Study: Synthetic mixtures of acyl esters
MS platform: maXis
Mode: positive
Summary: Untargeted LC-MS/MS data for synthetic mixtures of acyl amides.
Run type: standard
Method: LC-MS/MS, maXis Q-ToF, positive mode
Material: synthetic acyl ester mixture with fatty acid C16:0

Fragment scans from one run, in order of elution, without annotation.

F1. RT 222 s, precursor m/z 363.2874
mass_to_charge: [282.2777, 284.2617, 284.2966, 285.2988, 315.1836, 321.2441, 363.2867]
i: [3, 3, 17, 7, 3, 4, 100]

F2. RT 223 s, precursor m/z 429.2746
mass_to_charge: [145.1005, 147.0169, 148.0220, 256.2622, 283.2644, 345.1853, 357.2457, 369.2065, 387.2286, 388.2277, 427.2714, 429.2706]
i: [4, 100, 5, 3, 4, 6, 3, 4, 18, 4, 5, 13]

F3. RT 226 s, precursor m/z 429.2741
mass_to_charge: [147.0179, 148.0224, 149.1333, 345.1797, 387.2285, 388.2299, 427.3046, 429.2719]
i: [100, 3, 3, 4, 13, 3, 3, 11]

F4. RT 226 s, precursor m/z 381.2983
mass_to_charge: [149.1324, 165.0642, 223.2063, 237.2209, 239.2354, 240.2408, 254.2569, 256.2614, 257.2677, 265.1079, 291.2095, 299.2661, 311.2691, 331.2169, 339.2487, 381.2965]
i: [2, 2, 3, 3, 9, 3, 3, 14, 4, 2, 2, 5, 8, 4, 5, 100]

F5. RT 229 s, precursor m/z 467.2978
mass_to_charge: [147.1148, 153.1274, 155.0668, 163.1529, 183.0998, 223.0956, 251.1233, 256.2639, 267.1585, 269.1349, 270.1407, 307.1855, 325.1973, 335.2188, 336.2278, 407.1803, 423.2299, 465.3224, 465.3511, 467.3005]
i: [5, 8, 4, 5, 7, 4, 5, 6, 7, 56, 11, 7, 11, 13, 5, 4, 4, 17, 15, 100]

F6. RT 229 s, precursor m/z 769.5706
mass_to_charge: [147.0180, 148.0214, 165.0289, 209.0810, 223.2054, 237.1130, 267.1265, 305.2458, 339.1411, 355.2691, 356.2688, 363.2870, 364.2841, 381.1881, 381.2631, 381.2962, 382.2999, 387.2279, 395.2780, 409.2928, 410.2958, 411.3280, 415.2643, 425.2571, 429.2741, 430.2784, 431.2769, 443.2908]
i: [93, 4, 6, 3, 2, 2, 2, 3, 2, 7, 2, 6, 3, 2, 7, 10, 3, 4, 15, 6, 2, 3, 2, 3, 100, 27, 7, 5]

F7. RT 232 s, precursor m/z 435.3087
mass_to_charge: [193.0821, 283.2657, 289.1864, 319.2006, 321.2405, 322.2427, 375.2460, 393.2521, 433.3238, 435.3093]
i: [5, 3, 3, 4, 42, 6, 3, 7, 2, 100]

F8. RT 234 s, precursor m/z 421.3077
mass_to_charge: [149.1315, 163.1488, 179.0830, 193.0964, 207.1147, 209.2279, 210.2306, 219.2094, 221.1282, 223.2057, 235.1447, 237.2211, 239.1237, 245.2280, 247.2417, 265.2536, 267.1575, 291.2085, 292.2136, 295.1912, 301.1926, 313.2043, 317.1903, 319.2044, 320.2068, 331.2151, 341.0922, 381.2278]
i: [6, 2, 6, 4, 9, 5, 3, 5, 9, 4, 8, 7, 3, 2, 4, 3, 5, 51, 6, 2, 3, 4, 2, 100, 21, 7, 2, 2]

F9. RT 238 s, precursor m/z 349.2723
mass_to_charge: [191.1583, 200.1994, 270.2798, 271.2829, 287.2553, 349.2722]
i: [6, 7, 100, 14, 5, 18]

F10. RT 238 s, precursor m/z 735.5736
mass_to_charge: [363.2870, 364.2896, 365.3016, 381.2588, 395.2776, 396.2801, 397.2826, 409.2909, 423.3096]
i: [47, 10, 4, 3, 100, 22, 4, 4, 3]

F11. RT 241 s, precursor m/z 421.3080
mass_to_charge: [149.1331, 151.0517, 151.1461, 153.1282, 161.1322, 163.1470, 165.0669, 167.1440, 179.0816, 193.0990, 207.1149, 221.1293, 223.2058, 235.1458, 237.2207, 247.2396, 249.1834, 265.2532, 283.2662, 291.2102, 292.2097, 295.1959, 313.2036, 319.2053, 320.2061, 331.2125, 359.2939, 397.2366]
i: [16, 7, 5, 6, 7, 11, 5, 5, 11, 11, 14, 10, 19, 10, 28, 8, 5, 10, 5, 52, 11, 7, 13, 100, 15, 23, 8, 6]

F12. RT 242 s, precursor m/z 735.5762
mass_to_charge: [183.0994, 256.2638, 349.2714, 355.2633, 363.2867, 364.2901, 365.3025, 377.3035, 381.2609, 382.2654, 393.2942, 395.2774, 396.2796, 397.2838, 409.2908, 410.2952, 423.3087, 481.3144]
i: [3, 4, 3, 2, 33, 7, 7, 3, 27, 4, 3, 100, 20, 2, 7, 2, 3, 2]

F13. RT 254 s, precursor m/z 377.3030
mass_to_charge: [247.1672, 256.2658, 291.2045, 293.1826, 298.3093, 299.3172, 311.1833, 313.2035, 319.1975, 331.2212, 375.2800, 377.3039]
i: [4, 7, 4, 3, 22, 6, 5, 4, 6, 8, 3, 100]

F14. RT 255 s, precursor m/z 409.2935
mass_to_charge: [149.1344, 161.1337, 163.1460, 178.1189, 197.1181, 205.0853, 209.0794, 211.1306, 223.2065, 224.2085, 225.1430, 250.1805, 251.0853, 275.1638, 305.0992, 305.1760, 313.2025, 321.2277, 327.2180, 331.2162, 333.2478, 334.2531, 351.1730, 376.3192, 392.3840, 407.2469, 407.2810, 409.2934]
i: [5, 4, 3, 3, 4, 3, 10, 3, 23, 6, 4, 11, 5, 3, 3, 3, 4, 5, 3, 4, 9, 5, 3, 16, 5, 5, 5, 100]

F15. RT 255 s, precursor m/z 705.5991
mass_to_charge: [349.2723, 363.2875, 364.2906, 365.3027, 366.3057, 377.3026]
i: [4, 100, 24, 51, 10, 5]

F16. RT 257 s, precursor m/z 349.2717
mass_to_charge: [270.2785, 271.2808, 289.2741, 307.2810, 340.2704, 349.2718]
i: [100, 21, 5, 8, 5, 91]

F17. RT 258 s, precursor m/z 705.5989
mass_to_charge: [349.2721, 350.2747, 363.2876, 364.2906, 365.3026, 366.3062, 377.3036, 378.3064]
i: [17, 4, 100, 24, 46, 9, 18, 5]

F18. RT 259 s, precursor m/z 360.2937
mass_to_charge: [147.1158, 149.1317, 151.1509, 153.1261, 161.1318, 163.1481, 167.1414, 177.1607, 181.1569, 191.1798, 205.1968, 240.2663, 247.2435, 248.2496, 265.2522, 266.2553, 268.3025, 282.2794, 283.2842, 284.2957, 285.2972, 333.2523, 341.2150]
i: [3, 8, 4, 3, 2, 4, 2, 3, 2, 3, 2, 2, 6, 3, 4, 3, 13, 23, 6, 100, 6, 3, 2]

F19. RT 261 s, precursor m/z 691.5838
mass_to_charge: [223.2056, 237.2202, 245.2282, 263.2383, 270.2808, 337.2722, 338.2776, 347.3165, 349.2717, 350.2727, 351.2534, 355.2639, 356.2665, 359.2945, 360.3016, 363.2874, 364.2913, 365.3029, 366.3044, 373.2750, 376.3185, 377.3033, 378.3061, 379.3116, 381.2988, 395.2763, 409.2928, 410.2922]
i: [4, 4, 3, 6, 9, 15, 3, 2, 24, 7, 6, 23, 5, 4, 3, 55, 12, 52, 12, 6, 4, 100, 24, 8, 3, 3, 30, 6]

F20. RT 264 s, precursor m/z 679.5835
mass_to_charge: [149.1313, 179.1430, 223.2044, 245.2271, 263.2371, 265.2513, 281.2476, 283.2654, 323.2956, 337.2704, 338.2755, 359.2932, 360.2967, 363.2874, 364.2910, 365.3025, 366.3055, 367.3099, 395.2767]
i: [3, 2, 2, 10, 14, 3, 5, 3, 7, 15, 4, 2, 3, 100, 25, 74, 16, 2, 4]

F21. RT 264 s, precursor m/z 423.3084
mass_to_charge: [149.1319, 150.1371, 153.1291, 163.1486, 167.1423, 171.1384, 177.1651, 181.1584, 195.1733, 205.1939, 209.1916, 211.0938, 223.2052, 225.1449, 237.2220, 247.2416, 248.2457, 265.2523, 266.2533, 283.2632, 291.2082, 295.1963, 313.2066, 319.2032, 320.2073, 331.2179, 421.2927, 423.3083]
i: [16, 10, 17, 19, 10, 12, 19, 10, 9, 10, 10, 12, 22, 9, 55, 34, 9, 53, 13, 34, 21, 13, 15, 42, 11, 30, 12, 100]

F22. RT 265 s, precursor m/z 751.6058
mass_to_charge: [221.1749, 250.1783, 251.1861, 266.1735, 271.1639, 332.2928, 337.2469, 345.1807, 355.2640, 356.2664, 363.2871, 364.2922, 365.3027, 366.3036, 377.3008, 378.3080, 395.2754, 396.2767, 407.3116, 408.3112, 409.2928, 410.2964, 411.3003, 413.2635, 415.2573, 423.3109, 437.3224, 438.3281]
i: [9, 6, 2, 3, 5, 3, 2, 7, 16, 4, 34, 10, 16, 2, 4, 2, 11, 3, 5, 2, 100, 22, 5, 6, 15, 13, 8, 3]

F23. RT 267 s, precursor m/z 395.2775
mass_to_charge: [163.0719, 174.9887, 175.1514, 181.0512, 181.0849, 189.0063, 193.0822, 209.0765, 220.2137, 237.1086, 237.2226, 251.0885, 263.1263, 297.2249, 331.1732, 343.2175, 392.3139, 393.1873, 393.2429, 395.2763]
i: [5, 6, 4, 4, 6, 5, 5, 7, 5, 5, 7, 5, 4, 4, 6, 4, 5, 6, 5, 100]

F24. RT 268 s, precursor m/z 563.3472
mass_to_charge: [147.0181, 148.0201, 165.0270, 282.2798, 284.2952, 321.2590, 339.2677, 357.2781, 439.3183, 440.3223, 441.3237, 563.3491]
i: [100, 3, 2, 2, 17, 2, 3, 4, 36, 12, 2, 17]

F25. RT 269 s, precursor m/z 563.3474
mass_to_charge: [147.0178, 148.0210, 149.1313, 165.0282, 197.0808, 209.0756, 223.2059, 282.2812, 284.2956, 357.2759, 397.3080, 439.3193, 440.3231, 561.4088, 563.3501]
i: [100, 3, 3, 3, 3, 2, 3, 10, 43, 3, 3, 39, 11, 4, 14]

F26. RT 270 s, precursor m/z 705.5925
mass_to_charge: [363.2875, 364.2907, 365.3016, 366.3060]
i: [100, 24, 19, 4]

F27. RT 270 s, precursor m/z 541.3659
mass_to_charge: [149.1295, 161.1288, 195.1759, 209.0785, 215.1878, 221.1101, 247.0720, 247.1692, 251.2372, 256.2595, 257.2485, 258.2493, 265.2538, 269.1356, 270.2792, 271.2843, 283.2609, 284.2939, 311.2948, 323.2704, 345.1800, 346.1845, 357.2820, 399.3241, 400.3309, 538.3777, 539.3837, 541.3640]
i: [11, 10, 6, 23, 8, 6, 8, 6, 6, 7, 12, 7, 17, 6, 100, 17, 16, 20, 18, 6, 15, 9, 24, 9, 11, 17, 11, 9]

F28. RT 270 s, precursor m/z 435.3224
mass_to_charge: [149.1343, 151.0542, 163.1485, 165.0668, 179.0819, 190.9929, 205.1949, 207.1150, 209.0767, 211.0918, 211.1319, 219.2114, 221.1296, 237.2206, 238.2234, 247.2491, 251.1631, 283.2668, 291.2076, 292.2113, 313.2119, 319.2030, 320.2075, 377.2729, 433.3279]
i: [9, 10, 8, 9, 9, 5, 6, 14, 6, 6, 5, 17, 8, 100, 11, 5, 10, 20, 40, 5, 8, 68, 11, 6, 8]

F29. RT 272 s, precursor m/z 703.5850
mass_to_charge: [363.2875, 364.2906, 365.3017]
i: [100, 21, 11]

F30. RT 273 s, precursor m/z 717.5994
mass_to_charge: [237.2213, 319.2033, 363.2874, 364.2911, 365.3013, 366.3058, 375.2873, 377.3034, 378.3065, 379.2729, 379.3168]
i: [2, 3, 100, 20, 14, 2, 4, 66, 15, 2, 8]

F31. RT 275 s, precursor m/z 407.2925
mass_to_charge: [149.1326, 163.1488, 205.1955, 206.1994, 223.2057, 224.2089, 305.1855]
i: [9, 2, 19, 4, 100, 16, 2]

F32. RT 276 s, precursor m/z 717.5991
mass_to_charge: [363.2873, 364.2909, 365.3012, 377.3030, 378.3057, 379.2697, 379.3163]
i: [100, 22, 7, 48, 12, 2, 7]

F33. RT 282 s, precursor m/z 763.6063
mass_to_charge: [250.1767, 363.2876, 365.3026, 366.3084, 377.2666, 378.2703, 378.3094, 379.3174, 393.2957, 405.2975, 406.3013, 407.3126, 409.2945, 423.3085, 424.3115, 425.3138, 437.3250, 438.3297, 451.3423, 452.3415]
i: [2, 3, 8, 2, 5, 3, 3, 6, 2, 15, 6, 3, 7, 100, 23, 3, 11, 3, 6, 2]

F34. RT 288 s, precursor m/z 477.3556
mass_to_charge: [153.1271, 155.0691, 181.1561, 195.0967, 197.0772, 197.1135, 198.1183, 209.1155, 251.1233, 267.1557, 321.2415, 322.2423, 323.2549, 363.2536, 421.2934, 475.3311, 477.3559]
i: [7, 5, 5, 5, 5, 10, 5, 5, 4, 7, 54, 10, 8, 8, 8, 9, 100]

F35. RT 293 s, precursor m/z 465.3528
mass_to_charge: [147.0184, 147.1146, 149.1345, 151.1501, 163.1465, 164.1497, 173.1301, 175.1454, 181.1562, 183.1005, 193.1597, 211.0981, 223.0959, 228.1961, 253.1409, 267.1579, 309.2032, 335.2238, 393.2588, 423.3076, 463.2959, 463.3349, 465.3547]
i: [8, 3, 4, 5, 4, 3, 3, 7, 4, 7, 6, 4, 3, 7, 11, 18, 6, 5, 4, 5, 5, 10, 100]

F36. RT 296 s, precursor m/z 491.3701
mass_to_charge: [167.1435, 181.1614, 195.1031, 195.1783, 209.1136, 269.1365, 293.1398, 321.2421, 322.2409, 323.2475, 362.1872, 363.2498, 489.3565, 489.3875, 491.3701]
i: [4, 7, 4, 4, 6, 4, 4, 31, 8, 8, 4, 6, 15, 13, 100]

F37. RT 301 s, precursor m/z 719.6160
mass_to_charge: [365.3029, 366.3076, 377.3032, 378.3059, 379.3134, 393.2977]
i: [23, 5, 100, 27, 8, 2]

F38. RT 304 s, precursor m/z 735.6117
mass_to_charge: [237.2202, 255.2300, 265.2493, 337.2715, 355.2636, 363.2863, 364.2895, 365.3036, 366.3065, 377.3045, 379.3181, 391.2812, 392.3140, 393.2974, 394.3015, 405.2990, 419.3133, 420.3217, 420.3488, 423.3092, 424.3129, 451.3406, 452.3431]
i: [3, 2, 2, 4, 7, 21, 6, 71, 12, 2, 5, 5, 5, 12, 4, 3, 11, 3, 4, 100, 19, 11, 4]

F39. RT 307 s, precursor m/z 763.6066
mass_to_charge: [391.2822, 392.3130, 393.2987, 394.3012, 395.3057, 437.3212]
i: [25, 22, 100, 24, 3, 2]

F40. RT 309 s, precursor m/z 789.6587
mass_to_charge: [151.1475, 153.1275, 237.2233, 239.2371, 240.2403, 257.2473, 258.2503, 275.2580, 323.2741, 345.1796, 353.3048, 359.1949, 359.2953, 360.2966, 371.3152, 392.3135, 393.2997, 394.3027, 401.3404, 418.3302, 419.3140, 420.3407, 421.3450, 423.3094, 424.3124, 437.3262, 451.3398, 465.3197]
i: [3, 4, 5, 100, 16, 54, 10, 11, 3, 8, 9, 6, 14, 5, 10, 36, 30, 6, 3, 9, 81, 27, 9, 52, 7, 4, 8, 4]

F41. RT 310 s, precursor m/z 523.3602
mass_to_charge: [149.1344, 155.0680, 165.0927, 171.1019, 177.1615, 194.1164, 195.1752, 197.0794, 236.1635, 251.1288, 253.1430, 265.1766, 269.1361, 270.1396, 281.1407, 299.0616, 321.2444, 323.2737, 341.2805, 359.3008, 391.2833, 392.2827, 409.2912, 489.3454, 520.4069, 521.4048, 523.3600]
i: [2, 6, 2, 2, 1, 1, 1, 2, 2, 2, 2, 3, 62, 10, 2, 2, 2, 3, 2, 1, 10, 2, 3, 2, 5, 10, 100]

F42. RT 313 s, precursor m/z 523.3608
mass_to_charge: [155.0708, 163.1499, 179.0657, 181.0810, 209.0771, 225.0439, 225.1081, 251.1240, 269.1362, 270.1398, 275.1617, 283.2627, 322.2459, 323.2618, 335.1463, 349.1572, 363.2483, 391.2812, 392.2802, 488.3316, 520.4101, 521.2407, 521.3112, 521.3828, 521.4159, 523.3615]
i: [5, 3, 2, 3, 3, 5, 2, 3, 44, 6, 3, 11, 3, 9, 2, 2, 4, 11, 4, 5, 9, 3, 3, 15, 17, 100]

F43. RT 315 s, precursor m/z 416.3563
mass_to_charge: [149.1313, 151.1464, 153.1284, 156.1363, 161.1335, 163.1489, 167.1413, 170.1505, 177.1607, 181.1566, 184.1689, 195.1766, 198.1845, 205.1935, 247.2410, 254.2490, 255.1252, 268.2678, 282.2795, 296.2944, 296.3300, 301.2100, 303.3049, 319.2987, 321.3162, 338.3434, 339.3427, 340.3455]
i: [38, 9, 18, 10, 6, 23, 6, 10, 8, 7, 11, 6, 11, 6, 11, 6, 7, 8, 9, 6, 6, 11, 32, 6, 30, 100, 20, 7]

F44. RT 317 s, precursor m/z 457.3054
mass_to_charge: [147.0168, 351.2863, 415.2587, 416.2618, 417.2638, 457.3055]
i: [3, 10, 100, 26, 3, 42]

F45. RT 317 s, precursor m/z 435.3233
mass_to_charge: [149.1324, 153.1283, 155.1409, 157.1214, 163.1460, 177.1643, 178.1663, 211.1284, 219.2105, 237.1474, 237.2217, 238.2240, 247.2417, 251.1197, 255.2271, 265.2494, 266.2494, 283.2613, 319.2031, 339.3282, 379.1713, 432.3426, 433.2638, 433.3399]
i: [23, 7, 4, 12, 18, 7, 5, 4, 22, 21, 100, 8, 17, 7, 5, 13, 5, 7, 5, 12, 5, 5, 4, 5]

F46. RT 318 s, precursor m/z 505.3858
mass_to_charge: [157.1211, 163.1446, 164.1087, 177.1654, 181.1597, 195.1711, 219.0976, 225.1090, 225.1448, 237.1087, 250.1411, 251.1278, 255.2274, 280.2630, 281.1393, 321.2401, 322.2446, 502.3752, 503.3110, 503.3570, 503.4041, 505.3859]
i: [3, 3, 2, 4, 3, 2, 2, 3, 4, 2, 6, 3, 2, 2, 2, 40, 7, 3, 2, 4, 4, 100]

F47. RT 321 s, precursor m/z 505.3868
mass_to_charge: [149.1316, 211.0927, 225.1479, 250.1469, 257.0384, 321.2405, 322.2440, 323.2536, 391.2832, 502.3773, 503.3379, 503.3999, 505.3866]
i: [2, 1, 1, 1, 1, 44, 9, 3, 2, 1, 1, 2, 100]

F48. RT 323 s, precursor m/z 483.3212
mass_to_charge: [147.0173, 148.0217, 149.1328, 153.1274, 155.1063, 167.1420, 172.1312, 173.1158, 239.2361, 257.2498, 313.2735, 314.2765, 315.2801, 359.2932, 480.3773, 481.3462, 481.3718, 483.3250]
i: [62, 2, 5, 2, 5, 5, 3, 4, 4, 4, 100, 24, 2, 4, 3, 3, 3, 3]

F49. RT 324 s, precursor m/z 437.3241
mass_to_charge: [145.1033, 149.1315, 163.1482, 179.0671, 181.1612, 183.0989, 195.0991, 197.1135, 211.1341, 212.1970, 225.1452, 240.2314, 247.2426, 265.2550, 325.1596, 434.3556, 435.1949, 435.3526, 437.3250]
i: [1, 2, 2, 2, 2, 4, 1, 2, 2, 2, 2, 7, 3, 4, 1, 4, 1, 2, 100]

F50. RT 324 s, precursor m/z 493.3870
mass_to_charge: [146.0590, 147.1169, 149.1330, 156.1358, 177.1640, 181.1586, 185.1557, 195.1729, 197.0809, 199.1706, 211.1311, 213.1788, 237.1185, 239.1284, 251.1239, 252.1316, 257.0442, 263.2354, 265.1411, 281.1757, 305.2094, 321.2443, 323.2576, 377.2693, 378.2699, 491.3344, 491.3739, 493.3885]
i: [5, 3, 4, 4, 5, 5, 3, 5, 3, 4, 10, 4, 3, 4, 12, 6, 34, 5, 4, 10, 4, 6, 7, 18, 7, 97, 57, 100]

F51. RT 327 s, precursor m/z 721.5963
mass_to_charge: [326.3439, 348.3247, 351.2874, 352.2905, 355.2637, 393.2981, 394.3020, 395.3066]
i: [2, 3, 51, 10, 2, 100, 24, 5]
